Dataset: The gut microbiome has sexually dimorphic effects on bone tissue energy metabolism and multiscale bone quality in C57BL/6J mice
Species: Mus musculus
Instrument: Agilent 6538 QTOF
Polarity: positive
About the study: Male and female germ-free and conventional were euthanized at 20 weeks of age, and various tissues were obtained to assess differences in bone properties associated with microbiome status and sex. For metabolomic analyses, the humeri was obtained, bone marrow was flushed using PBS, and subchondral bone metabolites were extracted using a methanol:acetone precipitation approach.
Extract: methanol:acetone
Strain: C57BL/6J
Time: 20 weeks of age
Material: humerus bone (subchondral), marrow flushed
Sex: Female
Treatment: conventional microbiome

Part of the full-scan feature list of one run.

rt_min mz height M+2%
4.63 169.168 6.4e3 -
4.66 690.376 7.5e3 -
4.66 354.977 7.1e3 -
4.68 194.010 6.8e3 -
4.70 209.983 7.1e3 -
4.75 134.016 6.8e3 -
4.77 772.512 9.8e3 -
4.77 836.509 7.3e3 -
4.79 780.575 9.8e3 -
4.79 852.480 9.7e3 -
4.79 945.595 8.9e3 -
4.79 812.503 8.7e3 -
4.79 828.482 7.8e3 -
4.79 323.077 7.7e3 -
4.82 231.164 6.4e3 -
4.82 146.056 6.2e3 -
4.88 897.595 6.6e3 -
4.91 387.277 9.2e3 -
4.91 784.506 6.1e3 -
4.93 738.493 8.2e3 -
4.95 105.043 8.1e3 -
4.95 241.152 7.8e3 -
5.00 830.495 9.5e3 -
5.00 288.209 7.1e3 -
5.00 317.153 6.9e3 -
5.02 460.262 6.6e3 -
5.02 128.140 6.3e3 -
5.04 220.059 6.1e3 -
5.04 185.958 5.9e3 -
5.04 885.538 5.8e3 -
5.07 521.331 7.6e3 -
5.07 383.038 7.3e3 -
5.07 148.110 7.1e3 -
5.07 207.992 7.0e3 -
5.07 420.989 6.1e3 -
5.07 784.515 4.8e3 -
5.09 170.060 7.0e3 -
5.09 212.140 5.8e3 -
5.11 147.087 6.1e3 -
5.13 880.496 9.3e3 -
